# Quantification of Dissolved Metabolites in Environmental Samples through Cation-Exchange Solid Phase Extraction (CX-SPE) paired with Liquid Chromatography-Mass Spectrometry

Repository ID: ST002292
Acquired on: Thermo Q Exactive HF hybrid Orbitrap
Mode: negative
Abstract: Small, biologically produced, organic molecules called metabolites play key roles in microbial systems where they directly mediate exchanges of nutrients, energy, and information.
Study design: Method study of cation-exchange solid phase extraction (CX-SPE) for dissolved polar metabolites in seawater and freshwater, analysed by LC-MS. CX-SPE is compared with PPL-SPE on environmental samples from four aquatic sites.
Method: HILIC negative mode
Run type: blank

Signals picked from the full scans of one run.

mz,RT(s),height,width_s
108.044,176,4.1e4,24
168.030,176,4.0e4,68
126.066,176,3.8e4,18
182.047,176,3.6e4,16
211.912,178,8.9e4,16
126.030,178,4.3e4,51
160.051,180,1.3e5,23
158.046,180,1.1e5,13
98.035,180,7.6e4,14
230.105,180,5.3e4,23
137.071,180,5.1e4,18
146.046,180,4.6e4,14
164.065,180,3.5e4,10
190.073,181,1.2e5,20
109.941,181,4.8e4,39
88.039,181,4.4e4,49
116.959,181,3.9e4,40
242.105,182,5.9e4,12
237.090,182,5.8e4,41
158.016,182,3.7e4,11
94.040,183,6.8e4,24
193.073,183,6.4e4,61
248.080,183,5.4e4,6
149.083,183,5.3e4,26
133.991,183,4.8e4,15
198.954,183,4.3e4,31
151.040,183,3.5e4,11
76.987,184,1.4e5,7
125.035,184,1.2e5,16
117.020,184,5.1e4,6
94.004,184,4.9e4,25
131.061,184,3.5e4,38
112.051,185,3.6e4,9
167.053,185,1.1e5,24
115.014,185,4.1e4,15
257.240,186,4.6e4,101
185.154,186,4.1e4,42
379.138,186,3.9e4,7
212.019,187,6.3e4,9
119.946,187,3.4e4,13
248.054,188,1.3e5,458
130.057,188,5.0e4,12
258.922,188,4.9e4,47
151.051,189,4.6e4,24
169.053,190,9.8e4,32
128.054,190,8.7e4,15
147.019,190,5.0e4,129
149.054,190,3.7e4,9
292.192,190,3.4e4,34
227.086,191,5.7e4,23
198.954,191,4.8e4,6
170.082,191,4.3e4,37
257.940,191,4.1e4,13
269.249,191,4.1e4,12
248.080,191,3.9e4,8
222.970,191,3.5e4,10
239.093,192,4.5e4,5
93.008,193,2.6e5,4
134.054,193,4.8e4,9
94.004,193,4.6e4,9
83.043,193,4.2e4,7
379.139,195,3.8e4,8
214.081,196,2.2e5,9
136.991,196,1.0e5,14
158.035,196,4.1e4,44
154.061,197,3.7e4,19
121.040,198,1.8e5,6
210.078,198,9.6e4,23
93.018,198,4.3e4,6
285.271,198,4.1e4,53
252.101,198,3.9e4,28
146.046,198,3.7e4,5
172.142,198,3.6e4,18
240.089,198,3.6e4,31
122.071,199,6.6e4,25
162.030,199,4.5e4,8
94.962,199,3.5e4,103
167.053,200,9.7e4,9
129.055,200,6.8e4,7
131.070,200,3.7e4,64
61.116,201,1.5e5,33
212.131,201,6.7e4,8
150.085,202,3.6e4,9
166.014,202,3.5e4,68
158.016,203,3.5e4,4
165.041,204,3.9e4,32
116.024,206,1.7e5,13
89.013,206,1.5e5,36
161.083,206,1.5e5,18
200.094,206,1.2e5,8
228.089,206,9.6e4,10
115.029,206,9.3e4,21
191.093,206,8.7e4,8
155.035,206,6.0e4,39
176.057,206,5.6e4,14
131.043,206,5.4e4,22
218.105,206,5.0e4,51
176.094,206,4.6e4,28
421.170,206,3.7e4,8
119.048,206,3.5e4,13
